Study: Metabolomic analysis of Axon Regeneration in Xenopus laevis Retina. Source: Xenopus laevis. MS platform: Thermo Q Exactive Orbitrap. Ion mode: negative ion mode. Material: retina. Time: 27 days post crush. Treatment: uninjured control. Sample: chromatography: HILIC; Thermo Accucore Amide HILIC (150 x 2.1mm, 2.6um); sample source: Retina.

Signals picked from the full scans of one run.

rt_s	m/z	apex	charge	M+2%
53	159.8859	3.4e3	-	-
53	307.7727	3.3e3	-	-
53	188.9857	3.3e3	-	-
53	191.9283	3.2e3	-	-
53	117.0182	3.0e3	-	-
53	100.9038	3.0e3	-	-
53	334.8645	2.9e3	-	-
53	158.9777	2.9e3	-	-
53	300.7376	2.9e3	-	-
53	352.8537	2.7e3	-	-
53	171.8733	2.6e3	-	-
53	245.9472	2.5e3	-	-
53	267.9530	2.5e3	-	-
53	172.9405	2.1e3	-	-
53	310.7667	1.9e3	-	-
53	373.2388	1.8e3	-	-
54	224.8031	1.8e4	-	-
55	112.9815	3.7e3	-	-
56	421.2269	4.1e4	1	-
56	248.9605	3.5e4	-	-
56	187.0413	3.3e4	1	-
56	146.9377	3.0e4	-	-
56	126.8799	2.9e4	-	-
56	163.8387	2.8e4	-	-
56	128.9585	2.8e4	-	-
56	129.9747	2.1e4	-	-
56	325.1844	2.0e4	1	-
56	316.9480	1.7e4	-	-
56	198.8078	1.7e4	-	-
56	265.1480	1.6e4	-	-
56	258.9160	1.5e4	-	-
56	174.8642	1.4e4	-	-
56	179.9021	1.3e4	-	-
56	231.9315	1.3e4	-	-
56	186.0014	1.1e4	-	-
56	311.1689	1.1e4	1	-
56	169.8732	1.1e4	-	-
56	171.8703	1.0e4	-	-
56	325.8332	9.4e3	-	-
56	168.8747	8.3e3	-	-
56	264.9346	8.0e3	-	-
56	145.9407	8.0e3	-	-
56	159.8443	7.0e3	-	-
56	332.9221	6.9e3	-	-
56	384.9356	6.7e3	-	-
56	162.8347	6.6e3	-	-
56	211.0179	6.5e3	-	-
56	257.9190	6.1e3	-	-
56	339.2001	5.9e3	-	-
56	326.9036	5.0e3	-	-
56	297.1531	5.0e3	-	-
56	203.8439	5.0e3	-	-
56	488.0749	4.8e3	-	-
56	238.9315	4.8e3	-	-
56	138.9058	4.7e3	-	-
56	217.8652	4.7e3	-	-
56	206.7889	4.2e3	-	-
56	174.9553	4.0e3	-	-
56	296.7436	4.0e3	-	-
56	452.9231	3.9e3	-	-
56	163.8461	3.7e3	-	-
56	122.9746	3.7e3	-	-
56	327.2332	3.6e3	-	-
56	130.8741	3.2e3	-	-
56	195.8050	3.0e3	-	-
56	160.0066	2.9e3	-	-
56	135.9119	2.8e3	-	-
56	144.9423	2.7e3	-	-
56	324.8359	2.6e3	-	-
56	201.0570	2.6e3	-	-
56	293.1795	2.5e3	-	-
56	206.8397	2.5e3	-	-
56	150.0022	2.4e3	-	-
56	314.8072	2.2e3	-	-
56	309.1745	1.8e3	-	-
57	107.9927	2.3e4	-	-
57	93.0067	1.4e4	-	-
60	139.0009	1.1e4	-	-
63	128.9585	4.0e4	-	-
63	218.0931	3.9e4	-	-
63	187.0413	3.6e4	-	-
63	258.9160	2.9e4	-	-
63	128.8770	2.9e4	-	-
63	107.9927	2.9e4	-	-
63	325.1845	2.8e4	-	-
63	129.9747	2.8e4	-	-
63	336.8590	2.7e4	-	-
63	179.9021	2.4e4	-	-
63	235.9259	2.4e4	-	-
63	174.8642	2.4e4	-	-
63	191.8545	2.3e4	-	-
63	157.8703	2.3e4	-	-
63	257.8192	2.2e4	-	-
63	169.8732	2.2e4	-	-
63	226.8011	2.0e4	-	-
63	335.8621	2.0e4	-	-
63	223.7983	1.9e4	-	-
63	231.9314	1.9e4	-	-
63	142.8957	1.9e4	-	-
63	226.9782	1.9e4	-	-
63	326.8300	1.8e4	1	-
63	93.0067	1.7e4	-	-
63	197.8893	1.7e4	-	-
63	168.8747	1.7e4	-	-
63	171.8703	1.7e4	-	-
63	159.8686	1.7e4	-	-
63	159.8443	1.6e4	-	-
63	183.8477	1.5e4	-	-
63	178.8148	1.5e4	-	-
63	188.9325	1.5e4	-	-
63	215.8681	1.4e4	-	-
63	214.8796	1.4e4	-	-
63	185.8650	1.3e4	-	-
63	145.9408	1.3e4	-	-
63	126.9039	1.2e4	-	-
63	316.8011	1.2e4	-	-
63	325.8333	1.2e4	-	-
63	176.8166	1.2e4	-	-
63	102.9556	1.2e4	-	-
63	248.8870	1.1e4	-	-
63	161.8490	1.0e4	-	-
63	339.2000	1.0e4	-	-
63	306.7724	9.8e3	-	-
63	203.8439	9.7e3	-	-
63	315.8042	9.5e3	-	-
63	185.8447	9.2e3	-	-
63	146.9650	9.1e3	-	-
63	163.8461	8.9e3	-	-
63	181.8992	8.7e3	-	-
63	297.1531	8.4e3	-	-
63	218.8169	8.2e3	-	-
63	257.9191	8.2e3	-	-
63	217.8652	8.0e3	-	-
63	207.9181	7.9e3	-	-
63	157.8622	7.9e3	-	-
63	228.7985	7.8e3	-	-
63	194.9237	7.8e3	-	-
63	141.8671	7.4e3	-	-
63	161.8749	7.3e3	-	-
63	123.9010	7.3e3	-	-
63	197.9627	7.3e3	-	-
63	488.0749	7.2e3	-	-
63	186.1030	7.1e3	-	-
63	259.8163	6.8e3	-	-
63	490.0719	6.6e3	-	-
63	225.8970	6.6e3	-	-
63	342.1196	6.5e3	-	-
63	199.8864	6.4e3	-	-
63	216.8766	6.2e3	-	-
63	220.8139	6.0e3	-	-
63	298.7407	6.0e3	-	-
63	152.9246	6.0e3	-	-
63	238.8581	5.8e3	-	-
63	125.8718	5.6e3	-	-
63	204.7911	5.3e3	-	-
63	317.8014	5.3e3	-	-
63	182.9962	5.0e3	-	-
63	159.8592	4.9e3	-	-
63	247.8902	4.9e3	-	-
63	200.1188	4.9e3	-	-
63	173.8674	4.9e3	-	-
63	245.9472	4.9e3	-	-
63	267.9530	4.8e3	-	-
63	249.9422	4.6e3	-	-
63	125.8830	4.3e3	-	-
63	168.8355	4.2e3	-	-
63	307.9610	4.1e3	-	-
63	240.8551	3.8e3	-	-
63	334.0880	3.6e3	-	-
63	156.9956	3.6e3	-	-
63	208.7861	3.5e3	-	-
63	208.9856	2.8e3	-	-
63	266.1514	2.7e3	-	-
63	219.0143	2.5e3	-	-
63	252.7777	2.5e3	-	-
63	222.8110	2.4e3	-	-
63	133.9907	1.9e3	-	-
63	314.1124	1.8e3	-	-
65	193.8150	4.1e4	-	-
65	68.9944	4.1e4	-	-
65	248.9605	4.0e4	-	-
65	135.9700	2.4e4	-	-
65	221.8002	2.2e4	-	-
65	316.9480	1.9e4	-	-
65	255.8221	1.7e4	-	-
65	178.8798	1.0e4	-	-
65	332.0909	1.0e4	-	-
65	234.7614	9.6e3	-	-
65	384.9357	8.8e3	-	-
65	256.0495	5.1e3	-	-
65	214.1345	4.7e3	-	-
65	298.9431	4.7e3	-	-
65	143.8642	4.2e3	-	-
65	206.7887	3.5e3	-	-
65	215.0729	3.1e3	-	-
67	110.9746	4.4e3	-	-
67	197.8017	4.2e3	-	-
67	195.8053	3.2e3	-	-
67	789.4063	2.5e3	-	-
68	197.8021	3.2e3	-	-
70	789.4224	2.7e3	-	-
70	167.8357	2.2e3	-	-
70	87.7133	1.9e3	-	-
72	165.0003	3.6e4	-	-
72	193.8149	3.3e4	-	-
72	138.8591	1.3e4	-	-
72	159.8683	6.0e3	-	-
72	129.9747	5.2e3	-	-
72	87.7173	2.2e3	-	-
72	132.8696	1.9e3	-	-
73	190.9278	3.7e4	-	-
73	107.9926	1.9e4	-	-
73	180.9723	1.7e4	-	-
73	112.9867	5.6e3	-	-
74	102.9556	4.1e3	-	-
74	199.7991	2.6e3	-	-
74	204.7910	2.3e3	-	-
74	312.9731	2.1e3	-	-
75	180.8989	2.9e4	-	-
75	189.9309	2.5e4	-	-
75	157.8715	2.2e4	-	-
75	198.8078	2.2e4	-	-
75	185.8650	1.9e4	-	-
75	128.9585	1.7e4	-	-
75	126.8799	1.0e4	-	-
75	128.8770	7.8e3	-	-
75	220.8139	7.2e3	-	-
75	162.8353	6.5e3	-	-
75	203.8439	6.3e3	-	-
75	165.8357	5.7e3	-	-
75	181.8991	4.0e3	-	-
75	195.8055	3.8e3	-	-
75	316.8010	3.4e3	-	-
75	298.7406	2.0e3	-	-
76	197.8011	2.9e3	-	-
76	87.7137	2.5e3	-	-
76	789.4374	1.7e3	-	-
78	212.8839	1.0e4	-	-
79	170.8701	4.0e4	-	-
79	146.9377	3.9e4	-	-
79	197.8893	3.8e4	-	-
79	141.8671	3.8e4	-	-
79	138.8591	3.8e4	-	-
79	189.9309	3.6e4	-	-
79	160.8427	3.5e4	1	-
79	128.9585	3.4e4	-	-
79	225.7954	3.2e4	-	-
79	157.8703	3.2e4	-	-
79	139.0009	2.5e4	-	-
79	255.8221	2.2e4	-	-
79	257.8192	2.2e4	-	-
79	143.8641	2.1e4	-	-
79	159.8686	2.1e4	-	-
79	316.9480	2.0e4	-	-
79	258.9160	1.7e4	-	-
79	226.9782	1.5e4	-	-
79	235.9259	1.5e4	-	-
79	179.9021	1.4e4	-	-
79	231.9315	1.3e4	-	-
79	178.8147	1.3e4	-	-
79	145.9407	1.3e4	-	-
79	197.9627	1.3e4	-	-
79	110.9746	1.2e4	1	-
79	112.9824	1.2e4	-	-
79	119.9458	1.1e4	-	-
79	210.8669	1.1e4	-	-
79	126.8799	1.0e4	-	-
79	186.8635	1.0e4	-	-
79	384.9356	1.0e4	-	-
79	123.9010	9.8e3	-	-
79	336.8590	9.5e3	-	-
79	206.9213	9.5e3	-	-
79	122.8929	9.5e3	-	-
79	305.9634	8.9e3	-	-
79	188.9325	8.2e3	-	-
79	335.8621	7.6e3	-	-
79	115.0025	7.6e3	-	-
79	259.8163	7.5e3	-	-
79	311.1689	7.2e3	-	-
79	300.0967	6.6e3	-	-
79	194.9238	6.3e3	-	-
79	232.8584	6.3e3	-	-
79	326.8301	6.0e3	-	-
79	452.9232	6.0e3	-	-
79	183.8476	5.9e3	-	-
79	314.1125	5.9e3	-	-
79	238.9315	5.7e3	-	-
79	257.9190	5.6e3	-	-
79	105.9592	5.4e3	-	-
79	298.9431	5.2e3	-	-
79	200.1188	5.2e3	-	-
79	225.8968	5.2e3	-	-
79	255.7705	5.1e3	-	-
79	275.9062	5.1e3	-	-
79	152.9246	5.0e3	-	-
79	188.8575	4.8e3	-	-
79	138.9058	4.8e3	-	-
79	181.8992	4.7e3	-	-
79	256.0494	4.6e3	-	-
79	163.9280	4.6e3	-	-
79	173.0843	4.6e3	-	-
79	265.8773	4.5e3	-	-
79	265.9508	4.5e3	-	-
79	163.8720	4.4e3	-	-
79	238.8581	4.4e3	-	-
79	228.7985	4.3e3	-	-
79	145.8612	4.3e3	-	-
79	144.8927	4.2e3	-	-
79	253.7726	4.2e3	-	-
79	125.8991	4.0e3	-	-
79	135.9119	3.9e3	-	-
79	325.8332	3.8e3	-	-
79	108.9344	3.7e3	-	-
79	400.9094	3.7e3	-	-
79	178.9036	3.2e3	-	-
79	117.0182	3.1e3	-	-
79	226.9089	3.0e3	-	-
79	306.9193	2.6e3	-	-
79	172.9405	2.5e3	-	-
79	258.0465	2.3e3	-	-
79	315.8044	2.3e3	-	-
79	179.8410	2.2e3	-	-
79	125.8719	2.2e3	-	-
79	139.8717	2.1e3	-	-
79	116.9274	1.9e3	-	-
80	186.8970	3.7e4	-	-
80	146.9650	3.5e4	-	-
80	421.2269	3.1e4	1	-
80	207.9182	3.0e4	-	-
80	209.8333	2.4e4	-	-
80	161.8749	2.3e4	-	-
80	213.8827	2.1e4	-	-
80	224.9085	2.0e4	-	-
80	182.8961	1.2e4	-	-
80	102.9556	1.1e4	-	-
80	142.8957	1.1e4	-	-
80	199.8863	1.1e4	-	-
80	112.9865	1.1e4	-	-
80	264.9345	1.1e4	-	-
80	82.9528	9.9e3	-	-
80	176.8166	9.3e3	-	-
80	178.8797	9.2e3	-	-
80	159.8859	9.0e3	-	-
80	188.8941	8.8e3	-	-
80	196.9465	8.6e3	-	-
80	325.1844	7.0e3	-	-
80	214.1346	6.6e3	-	-
80	307.9607	6.5e3	-	-
80	248.8870	6.2e3	-	-
80	170.9434	6.1e3	-	-
80	332.9221	6.0e3	-	-
80	124.9829	5.9e3	-	-
80	203.8438	5.8e3	-	-
80	144.8939	5.3e3	-	-
80	121.9429	5.0e3	-	-
80	163.8461	4.8e3	-	-
80	153.8991	4.8e3	-	-
80	175.9805	4.7e3	-	-
80	145.9488	4.4e3	-	-
80	104.9527	3.9e3	-	-
80	339.2001	3.4e3	-	-
80	162.9391	3.2e3	-	-
80	174.9553	2.9e3	-	-
80	195.8939	2.8e3	-	-
80	231.8103	2.8e3	-	-
80	333.9384	2.6e3	-	-
80	789.4517	2.1e3	-	-
80	333.7916	1.7e3	-	-
82	167.8358	4.5e3	-	-
84	199.7990	2.3e3	-	-
85	186.8970	4.1e4	-	-
85	186.0013	4.0e4	-	-
85	146.9650	3.9e4	-	-
85	137.0081	3.4e4	-	-
85	197.8893	3.1e4	-	-
85	240.9019	2.9e4	-	-
85	215.8800	2.8e4	-	-
85	248.9605	2.8e4	-	-
85	207.9181	2.7e4	-	-
85	245.8947	2.7e4	-	-
85	239.9035	2.6e4	-	-
85	213.8827	2.4e4	-	-
85	189.9310	2.4e4	-	-
85	180.8989	2.3e4	-	-
85	224.9085	2.2e4	-	-
85	146.9377	2.2e4	-	-
85	168.8862	1.5e4	-	-
85	316.9480	1.4e4	-	-
85	235.9259	1.3e4	-	-
85	200.8049	1.2e4	-	-
85	188.8941	1.2e4	-	-
85	249.8487	1.1e4	-	-
85	213.9162	1.0e4	-	-
85	197.9627	9.5e3	-	-
85	186.8635	8.3e3	-	-
85	195.9053	7.7e3	-	-
85	231.9314	6.4e3	-	-
85	215.8767	6.4e3	-	-
85	196.8923	5.8e3	-	-
85	263.1151	5.8e3	-	-
